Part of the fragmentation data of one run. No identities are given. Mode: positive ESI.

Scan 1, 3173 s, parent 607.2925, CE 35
547.3505  100; 548.4374  23; 575.2338  5

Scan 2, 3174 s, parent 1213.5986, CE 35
606.3557  14; 607.3838  17; 1121.8721  100; 1155.9194  7; 1181.3994  15

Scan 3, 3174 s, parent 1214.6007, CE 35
607.3970  100; 755.6585  68; 914.2808  54; 915.8638  21; 969.8218  35; 1121.5015  24; 1122.5686  73; 1197.6489  60

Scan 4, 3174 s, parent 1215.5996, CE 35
605.6322  30; 608.4943  13; 677.4656  5; 811.5681  19; 812.6033  47; 885.6172  5; 933.7966  7; 1039.5725  12; 1122.6199  6; 1123.7789  100; 1128.6788  7; 1143.2081  21; 1179.2126  22; 1187.0917  11

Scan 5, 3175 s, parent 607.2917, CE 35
547.3102  100; 548.2922  28; 575.3430  5

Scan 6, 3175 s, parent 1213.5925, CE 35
443.2102  9; 743.3442  16; 1025.7573  11; 1121.5411  100; 1181.3695  10; 1186.9684  10; 1194.5239  7; 1196.8124  36

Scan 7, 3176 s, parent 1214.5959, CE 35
548.5466  35; 765.6551  35; 941.7981  15; 1122.2488  69; 1155.4180  54; 1185.3914  100; 1199.3207  31

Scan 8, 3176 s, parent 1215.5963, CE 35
598.6269  55; 808.4517  20; 812.9335  100; 925.3109  35; 1059.9480  31; 1081.5840  8; 1122.4678  28; 1183.5887  17; 1197.2300  14

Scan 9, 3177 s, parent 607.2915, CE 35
547.3183  100; 548.2805  31; 575.2883  7

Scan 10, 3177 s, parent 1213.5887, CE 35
605.4681  69; 715.6826  36; 843.5785  100; 1093.9041  60; 1181.5786  49; 1184.7512  27; 1195.8580  79

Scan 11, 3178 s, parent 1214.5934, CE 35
535.0523  74; 606.2032  11; 607.0409  32; 645.4193  22; 807.4702  12; 1122.0740  100; 1122.8372  75; 1123.6610  11; 1182.4460  65

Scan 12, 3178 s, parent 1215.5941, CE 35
504.0948  34; 570.4717  48; 608.5984  100; 685.5115  72; 803.4431  44; 811.9668  47; 859.9160  24; 937.1725  19; 1054.1471  9; 1122.5620  69; 1171.0216  78

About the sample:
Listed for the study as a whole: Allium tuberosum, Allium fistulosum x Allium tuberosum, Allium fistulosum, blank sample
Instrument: LTQ-FT (Thermo Fisher Scientific)
This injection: cultivar: Nakamidori; tissue: leaf; organism: Allium fistulosum x Allium tuberosum
Title: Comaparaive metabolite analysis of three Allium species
